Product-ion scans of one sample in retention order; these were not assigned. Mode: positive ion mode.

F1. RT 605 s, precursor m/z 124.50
51.0218 [4], 55.0532 [6], 58.0640 [62], 59.0479 [18], 59.0722 [21],
65.0373 [8], 66.0352 [4], 67.0530 [5], 70.0629 [6], 72.0795 [10],
73.0629 [18], 77.0389 [7], 79.0523 [6], 83.0508 [5], 84.0396 [8],
84.9585 [4], 91.0518 [14], 95.0634 [5], 103.0508 [6], 107.0719 [11],
114.0681 [5], 115.0580 [5], 118.0843 [100], 119.0885 [6], 120.0789 [4],
121.0286 [14], 122.0592 [7], 122.0953 [6]

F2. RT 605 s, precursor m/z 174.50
55.0533 [3], 73.0632 [5], 77.0368 [5], 79.0537 [4], 84.9559 [3],
91.0540 [3], 103.0516 [11], 105.0691 [3], 107.0478 [3], 107.0859 [4],
117.0588 [5], 120.0784 [4], 128.0565 [10], 129.0517 [3], 130.0631 [100],
131.0658 [12], 133.0623 [7], 135.0415 [11], 135.1091 [4], 149.0226 [11],
149.1134 [4], 153.1280 [3], 161.0888 [3], 162.1124 [12], 163.0368 [5],
163.1225 [5], 165.0920 [3], 170.0922 [3]

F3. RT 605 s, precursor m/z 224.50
69.0690 [15], 73.0633 [26], 77.0380 [15], 91.0538 [23], 93.0685 [31],
117.0672 [19], 121.0637 [27], 127.1111 [16], 129.0670 [25], 135.1163 [19],
149.0222 [95], 150.0219 [17], 159.0669 [43], 163.1095 [16], 165.0551 [32],
173.0924 [16], 177.1290 [19], 195.1316 [15], 198.1469 [23], 203.1421 [16],
205.1604 [100], 206.0984 [15], 206.1630 [16], 207.1622 [28], 217.1025 [34],
218.2114 [76], 219.1680 [20], 220.1815 [34]

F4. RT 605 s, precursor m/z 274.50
57.0694 [2], 85.0288 [22], 121.0284 [5], 130.0521 [6], 133.0914 [2],
149.0237 [100], 150.0252 [12], 161.0959 [3], 197.0745 [2], 201.0474 [3],
203.1064 [3], 205.0866 [6], 212.0985 [4], 213.1041 [3], 225.1044 [4],
226.0743 [5], 227.1259 [15], 229.1008 [3], 239.0874 [3], 239.1358 [4],
240.0909 [3], 241.0989 [12], 254.1189 [3], 255.1152 [10], 269.1362 [2],
270.1648 [3], 270.2806 [3], 271.1721 [2]

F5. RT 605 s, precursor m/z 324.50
174.0910 [7], 191.0814 [17], 197.0732 [7], 198.0775 [11], 199.0860 [6],
210.0903 [7], 211.0874 [8], 212.0939 [16], 213.0999 [20], 215.1169 [7],
216.1022 [8], 225.0650 [9], 226.0721 [32], 227.0817 [9], 227.1180 [13],
229.0969 [15], 240.0876 [17], 241.0965 [100], 242.0998 [23], 243.1064 [6],
255.1122 [42], 256.1168 [9], 283.1082 [91], 284.1112 [22], 301.1192 [86],
302.1236 [26], 309.2270 [8], 315.1338 [9]

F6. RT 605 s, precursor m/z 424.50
89.0592 [32], 112.8933 [47], 133.0846 [54], 145.0612 [33], 177.1093 [40],
201.1109 [69], 207.0302 [36], 279.0515 [31], 295.1035 [32], 296.0831 [29],
299.1379 [100], 300.1402 [32], 353.2076 [33], 377.2174 [30], 393.0770 [42],
399.2680 [28], 402.1720 [40], 402.2637 [37], 403.1819 [39], 409.0526 [31],
409.1861 [35], 411.1387 [48], 413.2658 [28], 415.2504 [38], 416.2162 [46],
417.1812 [40], 420.1751 [30], 421.1740 [28]

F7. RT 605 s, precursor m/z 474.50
73.0470 [26], 89.0585 [34], 112.8955 [18], 133.0872 [44], 147.0669 [43],
149.0544 [18], 177.1109 [16], 207.0339 [32], 221.0847 [33], 281.0513 [41],
295.1063 [28], 324.9877 [17], 341.0194 [100], 342.0211 [40], 343.0143 [19],
369.1264 [22], 429.0900 [59], 430.0917 [23], 431.0906 [19], 445.1249 [72],
446.1224 [42], 447.1228 [21], 453.2059 [36], 455.1792 [40], 459.2843 [17],
460.1782 [17], 463.2229 [24], 465.2122 [25]

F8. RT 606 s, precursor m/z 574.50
89.0588 [75], 131.0702 [17], 133.0857 [100], 175.0941 [24], 177.1124 [69],
195.1206 [19], 221.0807 [18], 283.1742 [16], 327.2029 [20], 347.2295 [19],
371.2251 [18], 541.2681 [23], 545.6584 [16], 547.3315 [22], 551.2628 [19],
551.3295 [21], 553.2557 [30], 557.3529 [27], 558.3041 [26], 559.3097 [17],
560.3321 [31], 564.3508 [27], 565.2646 [45], 566.3513 [19], 567.2880 [31],
569.3149 [23], 571.2833 [20], 571.6908 [34]

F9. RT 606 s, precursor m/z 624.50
89.0583 [29], 133.0836 [63], 177.1089 [30], 202.9992 [25], 217.0169 [22],
221.0804 [40], 301.0358 [43], 315.0567 [25], 355.0699 [88], 356.0686 [26],
554.1893 [39], 595.3538 [22], 604.3610 [30], 605.2589 [28], 606.3405 [24],
608.3773 [26], 609.2986 [27], 610.1793 [100], 610.3605 [22], 611.1794 [50],
611.2846 [34], 612.1911 [44], 613.1802 [40], 613.3116 [30], 614.2036 [25],
617.4858 [23], 619.4885 [42], 621.2769 [26]

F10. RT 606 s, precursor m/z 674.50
133.0862 [10], 301.0382 [14], 323.1026 [20], 341.0208 [11], 355.0587 [14],
355.1292 [100], 356.1296 [31], 429.0921 [14], 554.2000 [12], 575.1181 [14],
629.3717 [14], 647.3860 [15], 651.3047 [10], 652.2632 [13], 652.4163 [15],
653.3109 [12], 654.3704 [13], 655.3159 [29], 657.3353 [22], 659.3098 [13],
662.3448 [15], 663.4103 [19], 664.4102 [41], 665.4186 [20], 666.2834 [10],
669.3187 [27], 669.3858 [13], 671.3209 [21]

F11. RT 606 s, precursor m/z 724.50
133.0874 [12], 177.1101 [14], 371.1017 [100], 372.1063 [22], 393.0900 [14],
691.3995 [18], 701.0127 [14], 701.3691 [77], 702.3890 [32], 703.2075 [14],
704.3695 [22], 705.2695 [19], 707.3220 [16], 707.4337 [60], 708.4391 [33],
709.2919 [41], 709.4521 [23], 710.4278 [26], 711.3568 [14], 713.3255 [38],
714.6755 [13], 715.0057 [15], 715.3607 [42], 716.3551 [13], 717.3702 [19],
720.4154 [23], 721.4160 [22], 722.4179 [22]

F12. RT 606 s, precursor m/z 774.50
133.0849 [16], 746.2599 [13], 747.4728 [19], 750.4396 [12], 751.4723 [38],
751.8412 [11], 752.4636 [27], 754.2474 [15], 755.9083 [12], 757.3767 [32],
758.2305 [25], 759.2381 [13], 759.3796 [43], 760.3839 [22], 760.4687 [11],
761.1818 [15], 761.3882 [27], 764.4286 [13], 765.4694 [14], 766.4390 [14],
767.3229 [12], 768.0822 [11], 768.4951 [100], 769.0771 [12], 769.4966 [22],
770.3382 [14], 770.9313 [11], 771.3253 [26]

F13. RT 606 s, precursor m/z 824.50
801.3719 [53], 803.4053 [95], 803.9078 [40], 804.2539 [47], 804.4795 [75],
805.0031 [40], 805.4020 [61], 806.4133 [80], 808.4633 [38], 812.5112 [68],
812.9391 [38], 814.9648 [46], 815.4331 [64], 816.4667 [52], 817.4706 [100],
817.9876 [50], 818.4808 [39], 818.9036 [41], 819.0123 [44], 824.4932 [47]

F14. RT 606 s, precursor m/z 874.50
850.4901 [46], 851.4511 [47], 852.4520 [47], 855.3605 [49], 858.0072 [62],
858.2061 [46], 858.4059 [91], 858.6096 [78], 858.7960 [60], 858.9921 [100],
859.2101 [51], 859.4693 [76], 860.7313 [58], 861.4612 [42], 862.4890 [86],
862.7915 [54], 865.7880 [50], 866.3907 [72], 868.5233 [42], 868.7289 [43],
869.2595 [47], 869.4418 [59], 869.9459 [57], 870.4426 [71], 870.5217 [58],
871.0236 [92], 871.5336 [90], 872.7563 [44]

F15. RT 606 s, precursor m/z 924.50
891.1381 [27], 901.3486 [30], 903.0153 [72], 903.5042 [65], 904.0147 [48],
904.5526 [47], 905.5211 [60], 907.5378 [39], 908.3595 [27], 908.5484 [38],
908.8498 [42], 909.5670 [42], 910.5429 [27], 911.3630 [29], 912.5541 [37],
913.4712 [71], 913.5495 [39], 913.9814 [100], 914.4736 [74], 914.5239 [52],
914.9836 [33], 915.4886 [32], 915.7957 [32], 919.3303 [28], 919.5409 [27],
920.5662 [28], 921.5067 [29], 922.5668 [31]

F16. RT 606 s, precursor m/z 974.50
947.3759 [59], 948.5692 [72], 950.9724 [61], 951.3784 [67], 955.5576 [67],
956.5923 [57], 959.3171 [82], 959.8322 [63], 960.0994 [78], 960.3553 [59],
960.5801 [59], 961.3221 [88], 961.5502 [88], 963.3619 [81], 963.8437 [90],
964.2748 [60], 964.3431 [77], 964.8463 [69], 965.0885 [84], 965.9985 [63],
966.9630 [65], 967.8701 [77], 968.3627 [98], 969.5744 [71], 970.3495 [56],
970.4246 [56], 970.6152 [100], 970.9454 [58]

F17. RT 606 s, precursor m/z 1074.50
994.4597 [4], 1051.3253 [4], 1051.8278 [4], 1054.5676 [4], 1054.8292 [5],
1055.0739 [7], 1055.3240 [5], 1064.5686 [4], 1065.5718 [4], 1069.0605 [5],
1069.5701 [5], 1069.8173 [4], 1072.2528 [31], 1072.5029 [89], 1072.7548 [100]

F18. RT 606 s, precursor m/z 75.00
51.0199 [4], 52.0293 [6], 53.0026 [14], 53.0382 [9], 56.0472 [8],
59.0496 [100], 60.0448 [6], 60.0809 [3], 60.9896 [2], 61.0353 [11],
67.0506 [4], 69.0445 [24], 70.0651 [17], 72.0421 [3], 72.0799 [2],
73.0640 [2]

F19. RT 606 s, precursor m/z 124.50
53.0378 [5], 55.0515 [6], 57.0674 [5], 58.0631 [72], 59.0477 [30],
59.0698 [27], 65.0384 [18], 67.0505 [8], 70.0631 [11], 72.0794 [14],
73.0626 [20], 77.0365 [14], 79.0540 [13], 83.0565 [6], 85.0286 [5],
91.0527 [6], 93.0559 [5], 103.0526 [7], 106.0674 [6], 108.0768 [9],
114.0661 [6], 114.0895 [5], 117.0621 [7], 118.0846 [100], 119.0874 [15],
120.0783 [5], 121.0246 [10], 122.0930 [7]

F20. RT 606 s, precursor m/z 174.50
73.0669 [6], 77.0396 [7], 91.0546 [5], 93.0679 [4], 103.0544 [7],
105.0720 [5], 107.0502 [4], 107.0867 [5], 119.0476 [4], 120.0831 [11],
121.0311 [6], 128.0541 [4], 130.0663 [100], 131.0701 [10], 132.0784 [4],
133.0642 [5], 135.0445 [13], 135.1141 [7], 149.0256 [14], 152.1467 [5],
157.0907 [5], 162.1137 [19], 163.0405 [8], 163.1200 [6], 164.0451 [4],
169.1236 [5], 170.0999 [8], 171.1056 [5]

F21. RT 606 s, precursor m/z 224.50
73.0641 [38], 91.0544 [16], 93.0699 [22], 111.1182 [28], 129.0684 [19],
131.1051 [17], 133.0937 [25], 145.1008 [15], 149.0244 [89], 151.1015 [15],
158.0281 [18], 159.0665 [51], 165.0546 [33], 167.0697 [26], 173.0806 [30],
177.0551 [24], 178.1297 [17], 180.1389 [25], 198.1508 [32], 202.1656 [17],
205.1601 [100], 207.1583 [50], 215.1258 [16], 217.1071 [27], 218.2129 [85],
219.1780 [22], 220.1858 [50], 222.1171 [17]

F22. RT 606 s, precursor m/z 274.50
57.0709 [3], 85.0289 [18], 97.1009 [2], 121.0270 [3], 130.0490 [5],
133.0900 [2], 149.0227 [100], 150.0263 [10], 161.0945 [2], 197.1008 [3],
201.0475 [3], 205.0867 [6], 211.0887 [2], 226.0747 [7], 227.1257 [10],
240.0914 [3], 241.0960 [12], 254.1157 [2], 255.1126 [10], 271.1559 [3]

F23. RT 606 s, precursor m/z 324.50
174.0882 [8], 191.0795 [15], 197.0758 [6], 198.0798 [14], 211.0874 [7],
212.0934 [13], 213.1005 [18], 215.1173 [6], 216.1014 [6], 225.0629 [7],
226.0723 [32], 227.0803 [7], 227.1147 [13], 229.0945 [16], 239.0835 [6],
240.0902 [11], 241.0947 [93], 242.0967 [19], 255.1103 [39], 256.1133 [9],
283.1052 [100], 284.1086 [28], 301.1153 [98], 302.1183 [25], 303.1230 [6],
309.2234 [7], 315.1288 [11], 321.1235 [6]

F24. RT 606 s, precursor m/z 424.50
89.0601 [24], 112.8965 [33], 133.0877 [50], 145.0596 [41], 149.0214 [21],
201.1128 [57], 299.1402 [100], 300.1436 [21], 312.0477 [21], 353.1808 [30],
371.1199 [19], 395.2191 [29], 398.7513 [19], 401.1683 [24], 402.1746 [37],
403.1758 [24], 405.1722 [41], 408.1436 [26], 409.0550 [32], 409.1880 [64],
410.2212 [20], 411.1412 [20], 412.1310 [24], 414.1611 [28], 415.1959 [20],
415.2487 [35], 417.2241 [27], 419.1769 [43]

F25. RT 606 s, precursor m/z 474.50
89.0603 [22], 133.0866 [35], 147.0656 [33], 207.0306 [21], 221.0887 [32],
341.0185 [97], 342.0231 [43], 343.0216 [20], 369.1232 [30], 429.0909 [82],
430.0910 [20], 431.0880 [19], 445.1206 [100], 446.1216 [48], 447.1234 [20],
453.1534 [20], 453.2156 [39], 455.1738 [37], 459.1725 [31], 459.2879 [17],
460.1713 [18], 462.2586 [18], 463.2002 [27], 464.1731 [23], 465.0921 [18],
465.2144 [30], 471.2112 [19], 471.2691 [20]

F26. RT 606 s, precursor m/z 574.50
89.0581 [61], 133.0849 [100], 177.1103 [62], 221.0824 [22], 221.1406 [20],
239.1472 [24], 283.1729 [24], 327.1999 [18], 347.2179 [22], 371.2223 [24],
415.2570 [19], 459.2758 [25], 503.3043 [19], 543.3004 [19], 551.3254 [25],
554.2606 [20], 557.0161 [24], 557.4514 [19], 558.1088 [19], 558.3013 [24],
560.3331 [40], 563.2182 [25], 564.3563 [33], 565.2650 [30], 566.3377 [22],
567.2753 [37], 569.3135 [23], 572.0255 [20]

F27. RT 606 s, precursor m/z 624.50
89.0581 [24], 133.0834 [41], 177.1107 [26], 203.0002 [16], 221.0813 [32],
283.1765 [18], 285.0388 [14], 301.0375 [35], 315.0522 [26], 355.0721 [62],
356.0700 [18], 357.0695 [19], 371.2307 [22], 554.1763 [22], 591.3599 [14],
601.0361 [15], 601.3716 [21], 604.3517 [21], 609.2644 [32], 610.1838 [100],
611.1843 [48], 611.3087 [28], 612.1813 [38], 613.1882 [22], 613.3270 [22],
617.2277 [17], 617.4830 [19], 619.4823 [19]

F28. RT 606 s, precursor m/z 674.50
133.0851 [23], 202.9981 [21], 221.0798 [17], 301.0377 [38], 323.0999 [25],
339.0708 [16], 355.0523 [25], 355.1243 [100], 356.1275 [18], 429.0830 [31],
554.1860 [35], 575.1191 [18], 634.1387 [26], 647.3891 [23], 651.2637 [16],
652.4070 [17], 653.2883 [20], 655.3129 [44], 657.3608 [33], 662.3639 [22],
663.4122 [28], 664.4040 [43], 665.3299 [19], 666.4190 [22], 667.2606 [30],
669.3148 [53], 670.3045 [15], 671.3184 [27]

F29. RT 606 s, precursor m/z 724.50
133.0853 [18], 177.1104 [20], 371.1017 [100], 372.1049 [21], 393.0880 [14],
691.4012 [22], 701.3732 [60], 702.3909 [28], 703.2321 [15], 703.3724 [19],
704.1459 [15], 705.2809 [19], 706.3801 [19], 707.1907 [16], 707.4283 [46],
708.4415 [35], 710.4391 [21], 711.2639 [16], 711.3452 [14], 713.3467 [35],
715.3374 [52], 716.3590 [22], 717.3554 [19], 717.7589 [16], 718.0937 [16],
718.2095 [14], 719.3630 [22], 722.4490 [23]

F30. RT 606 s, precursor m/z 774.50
133.0850 [18], 751.4664 [53], 752.4604 [33], 752.7897 [12], 753.3263 [15],
753.4691 [10], 754.4485 [10], 757.3596 [23], 758.2144 [13], 759.2386 [16],
759.3917 [22], 760.2396 [13], 760.4047 [10], 760.4573 [10], 761.3491 [10],
761.4036 [20], 764.4101 [9], 767.4555 [17], 768.2841 [13], 768.4951 [100],
769.3353 [16], 769.5018 [35], 770.5123 [16], 772.4658 [10]

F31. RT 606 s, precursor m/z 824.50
795.5062 [42], 797.4823 [35], 801.3904 [43], 801.6857 [52], 802.4754 [35],
803.3929 [100], 803.4540 [37], 804.4773 [59], 804.9927 [41], 805.4631 [66],
806.4442 [61], 809.4522 [42], 812.5222 [84], 813.5203 [56], 815.3380 [38],
815.4564 [43], 815.7330 [36], 816.3088 [48], 817.4636 [74], 818.4940 [57]

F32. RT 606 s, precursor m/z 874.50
850.4797 [42], 852.4868 [55], 854.5328 [40], 855.9253 [39], 858.2123 [38],
858.4088 [100], 858.6080 [45], 858.8082 [68], 858.9983 [68], 859.4739 [59],
860.1199 [51], 860.3246 [58], 860.5223 [44], 860.7318 [40], 861.4741 [57],
862.7957 [44], 866.0104 [48], 866.4108 [51], 867.0064 [42], 867.4263 [47],
868.5179 [49], 869.4523 [89], 869.9532 [63], 870.4492 [42], 870.5436 [74],
871.0229 [49], 871.3526 [50], 871.4911 [83]

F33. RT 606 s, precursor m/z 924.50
902.0384 [35], 902.5326 [45], 903.0033 [59], 903.5248 [67], 904.0034 [28],
904.5182 [54], 904.9681 [35], 905.3991 [27], 905.9970 [45], 906.9577 [35],
907.7369 [38], 907.9685 [29], 908.5339 [28], 908.8067 [46], 909.3403 [32],
909.5744 [30], 909.9022 [31], 910.5238 [36], 912.3100 [29], 913.4667 [100],
913.9702 [83], 914.4654 [62], 914.5661 [37], 915.5098 [27], 917.5118 [32],
920.2781 [27], 921.5294 [27], 922.5529 [28]

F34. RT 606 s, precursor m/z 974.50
940.0667 [62], 950.7089 [82], 950.9590 [70], 951.1857 [77], 957.3535 [62],
957.5071 [79], 957.9963 [100], 958.9902 [66], 960.3605 [96], 960.5849 [87],
960.8395 [65], 961.3624 [69], 962.1825 [65], 963.4327 [71], 963.5743 [73],
964.0920 [88], 964.3453 [86], 964.5931 [71], 964.8384 [94], 965.1033 [100],
965.3873 [79], 965.9778 [71], 967.8550 [92], 968.7983 [73], 969.0295 [77],
970.1334 [65], 971.4138 [75], 971.8225 [79]

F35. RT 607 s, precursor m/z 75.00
51.0242 [3], 53.0013 [8], 53.0373 [4], 55.0510 [4], 56.0476 [8],
59.0487 [100], 60.0483 [3], 60.0797 [17], 61.0329 [22], 65.0374 [4],
69.0437 [19], 70.0632 [9], 72.0804 [9]

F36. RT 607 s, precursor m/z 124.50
55.0519 [6], 57.0690 [5], 58.0637 [72], 59.0473 [30], 59.0703 [23],
61.0260 [5], 65.0377 [10], 70.0640 [11], 72.0800 [9], 73.0634 [17],
77.0368 [10], 78.0367 [6], 84.0442 [7], 84.9592 [7], 89.0566 [7],
91.0539 [6], 93.0538 [8], 100.0745 [6], 103.0497 [10], 107.0638 [5],
109.0100 [7], 114.0873 [5], 117.0665 [7], 118.0856 [100], 119.0883 [10],
121.0300 [12], 122.0546 [5], 122.0959 [6]

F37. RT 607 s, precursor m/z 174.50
65.0397 [3], 69.0703 [3], 73.0649 [5], 77.0390 [7], 84.9591 [4],
93.0677 [4], 103.0546 [6], 105.0691 [6], 107.0494 [5], 109.1003 [4],
115.0575 [4], 117.0679 [5], 128.0506 [5], 130.0662 [100], 131.0691 [13],
132.0733 [3], 133.0647 [6], 135.0464 [9], 135.1060 [3], 149.0241 [13],
151.0791 [4], 157.0941 [4], 158.1015 [7], 160.0840 [5], 162.1119 [13],
163.0424 [7], 170.0985 [6], 171.1479 [4]

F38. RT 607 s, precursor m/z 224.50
57.0706 [20], 69.0698 [21], 73.0645 [41], 77.0381 [19], 91.0535 [23],
93.0719 [30], 117.0665 [21], 121.0642 [21], 131.1026 [20], 146.0719 [32],
149.0239 [81], 157.0980 [20], 159.0652 [46], 165.0569 [43], 167.0711 [22],
177.0551 [33], 181.1248 [21], 195.1107 [20], 198.1463 [46], 203.1393 [18],
204.1026 [22], 205.1566 [100], 206.1646 [24], 207.1602 [37], 217.1106 [31],
218.2110 [64], 220.1808 [31], 222.1131 [24]

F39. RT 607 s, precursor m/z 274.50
57.0697 [2], 85.0286 [17], 121.0269 [6], 130.0493 [3], 149.0229 [100],
150.0254 [12], 169.0872 [2], 197.0680 [3], 198.0815 [2], 201.0467 [3],
205.0863 [8], 210.0720 [2], 212.1011 [2], 225.0986 [2], 226.0701 [6],
227.1270 [10], 229.1009 [2], 239.0818 [2], 240.0913 [3], 240.1574 [2],
241.0945 [12], 255.1127 [9], 256.1244 [2], 257.0748 [2], 259.1470 [3],
261.1479 [4], 267.1170 [2], 271.1556 [3]

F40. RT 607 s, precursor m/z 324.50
174.0891 [7], 184.1037 [6], 191.0813 [13], 197.0701 [8], 198.0755 [14],
211.0868 [9], 212.0939 [11], 213.0995 [16], 215.1187 [7], 216.1001 [7],
225.0641 [10], 226.0715 [35], 227.0794 [9], 227.1167 [11], 229.0962 [21],
240.0867 [19], 241.0954 [88], 242.0976 [19], 255.1124 [39], 256.1133 [8],
283.1066 [100], 284.1095 [23], 301.1176 [88], 302.1199 [31], 303.1288 [7],
309.2291 [8], 315.1324 [9], 317.1173 [7]

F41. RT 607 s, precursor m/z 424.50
89.0605 [34], 112.8963 [27], 114.8939 [18], 133.0872 [28], 145.0612 [36],
149.0231 [18], 177.1126 [22], 185.1189 [26], 201.1126 [53], 207.0336 [26],
221.0874 [20], 245.1351 [22], 295.1078 [42], 299.1396 [100], 363.1972 [21],
391.2637 [17], 397.2166 [18], 398.2494 [31], 401.1863 [31], 405.1930 [20],
407.2254 [20], 409.1817 [28], 411.1376 [22], 413.2699 [28], 415.1627 [34],
415.2584 [24], 417.2117 [17], 421.2769 [21]

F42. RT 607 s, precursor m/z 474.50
89.0580 [19], 133.0854 [25], 147.0663 [19], 207.0312 [18], 221.0835 [39],
281.0503 [15], 295.1009 [18], 341.0174 [66], 342.0190 [21], 369.1213 [23],
371.1180 [18], 429.0859 [43], 430.0910 [18], 445.1191 [100], 446.1228 [30],
447.1185 [31], 451.1926 [20], 453.2194 [33], 455.1936 [18], 457.2825 [29],
459.1779 [37], 459.2761 [22], 462.1622 [22], 463.1911 [40], 465.2086 [24],
466.3314 [19], 467.2175 [17], 468.2451 [15]

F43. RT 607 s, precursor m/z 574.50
89.0576 [51], 131.0703 [21], 133.0842 [100], 177.1115 [53], 221.0811 [25],
238.1395 [21], 239.1476 [21], 283.1720 [24], 327.2009 [21], 347.2202 [30],
371.2256 [24], 507.2706 [21], 547.3330 [22], 551.2159 [25], 551.3356 [25],
551.6686 [22], 555.0038 [24], 557.0115 [23], 557.3400 [20], 558.3135 [27],
560.3381 [21], 564.3467 [21], 565.2657 [27], 566.0112 [24], 566.3430 [39],
569.3088 [22], 570.3032 [23], 572.0183 [23]

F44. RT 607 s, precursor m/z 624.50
89.0579 [31], 133.0856 [56], 177.1111 [26], 202.9952 [22], 217.0163 [19],
221.0824 [32], 301.0378 [45], 315.0551 [30], 355.0685 [59], 356.0701 [21],
554.1879 [30], 601.0420 [20], 601.3600 [21], 602.3510 [24], 604.3562 [22],
608.3716 [20], 609.2756 [21], 610.1821 [100], 611.1866 [53], 611.2937 [35],
612.1826 [48], 612.3126 [26], 613.1827 [20], 613.3185 [35], 617.4670 [44],
618.3664 [28], 619.4886 [26], 621.2634 [21]

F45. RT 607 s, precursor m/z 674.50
133.0857 [14], 323.1038 [24], 355.1284 [100], 356.1319 [17], 429.0934 [18],
430.0876 [10], 554.1962 [15], 575.1332 [10], 647.3997 [22], 651.3410 [10],
652.4296 [10], 653.2663 [11], 655.3332 [30], 656.3578 [9], 657.3378 [20],
658.3499 [15], 659.3098 [10], 663.2646 [10], 663.4161 [21], 664.4097 [36],
666.4169 [11], 667.2989 [16], 667.3735 [11], 668.2904 [9], 669.3306 [31],
670.3381 [10], 671.2299 [10], 671.3373 [17]

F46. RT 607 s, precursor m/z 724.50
133.0848 [23], 371.1015 [100], 372.1048 [26], 373.1086 [12], 691.4206 [20],
701.3702 [67], 702.3798 [26], 706.3945 [30], 707.3064 [15], 707.4457 [40],
708.3414 [15], 708.4357 [58], 709.4337 [20], 710.4265 [22], 710.9139 [13],
711.3187 [37], 713.3031 [16], 713.3752 [24], 714.3622 [19], 715.0237 [13],
715.3088 [14], 715.3592 [12], 716.3773 [20], 717.3631 [22], 719.3263 [15],
719.4389 [13], 720.3986 [21], 721.3939 [23]

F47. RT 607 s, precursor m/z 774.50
133.0843 [19], 177.1096 [10], 750.4566 [10], 751.4202 [13], 751.4659 [35],
752.2747 [10], 752.4730 [34], 754.4680 [11], 755.3614 [16], 757.3689 [13],
758.2546 [13], 759.2310 [27], 759.3746 [33], 760.2351 [18], 760.3871 [13],
760.4510 [12], 762.4100 [14], 763.4453 [10], 764.4454 [12], 766.4626 [9],
767.4577 [20], 768.4935 [100], 768.8715 [10], 769.4893 [41], 770.4940 [18],
771.3110 [11], 771.8793 [11], 772.3691 [13]

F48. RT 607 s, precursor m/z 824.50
795.4898 [66], 796.4876 [50], 801.3742 [31], 801.4257 [35], 803.4042 [77],
804.4073 [35], 804.4844 [39], 805.4037 [35], 806.4192 [43], 806.9882 [37],
807.4321 [39], 812.5120 [100], 813.5220 [42], 814.5231 [29], 814.9473 [36],
816.1160 [31], 816.4415 [46], 817.4621 [67], 817.7821 [29], 818.4852 [40],
819.1094 [30]

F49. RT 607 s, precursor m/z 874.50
850.9960 [36], 851.4963 [39], 854.5024 [40], 858.0024 [41], 858.1984 [63],
858.4007 [87], 858.6058 [71], 858.9858 [65], 859.4710 [41], 860.5124 [39],
861.1347 [32], 862.5209 [46], 862.8108 [31], 863.0027 [55], 863.3494 [49],
865.7883 [52], 866.2009 [34], 866.4081 [40], 866.6034 [52], 866.8045 [49],
867.4458 [38], 868.4719 [38], 868.7233 [32], 869.4380 [83], 869.9443 [67],
870.4992 [100], 871.0209 [48], 871.4195 [36]

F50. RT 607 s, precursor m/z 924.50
899.3118 [38], 901.2374 [42], 901.3617 [46], 903.0085 [54], 903.5175 [86],
904.0178 [40], 904.5361 [84], 905.9874 [47], 906.4692 [38], 907.3482 [72],
907.9647 [43], 908.2490 [40], 908.8265 [39], 910.3105 [51], 910.4128 [39],
911.5345 [46], 912.3374 [57], 913.4802 [73], 913.5311 [41], 913.9771 [100],
914.4682 [87], 914.5492 [72], 914.9791 [45], 915.9941 [41], 922.3634 [37]

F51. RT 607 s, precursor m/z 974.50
950.0621 [57], 950.6890 [82], 950.9537 [67], 951.1946 [85], 951.4692 [52],
951.7060 [50], 951.9543 [55], 952.4527 [62], 953.5753 [51], 953.8695 [50],
956.9534 [60], 957.1840 [54], 957.3649 [54], 957.4907 [53], 957.5688 [70],
957.9991 [54], 958.4984 [64], 959.0657 [54], 959.8420 [50], 960.3497 [60],
960.8549 [51], 961.4534 [65], 964.3637 [100], 964.5893 [50], 964.8345 [64],
967.7964 [62], 970.3400 [53], 970.5917 [57]

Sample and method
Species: Homo sapiens
Mass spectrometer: TripleTOF 5600+
Study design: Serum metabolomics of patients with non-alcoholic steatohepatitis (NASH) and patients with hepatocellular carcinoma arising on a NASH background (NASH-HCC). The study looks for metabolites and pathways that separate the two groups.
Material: serum
Method: SWATH positive mode
Clinical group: NASH with hepatocellular carcinoma
Data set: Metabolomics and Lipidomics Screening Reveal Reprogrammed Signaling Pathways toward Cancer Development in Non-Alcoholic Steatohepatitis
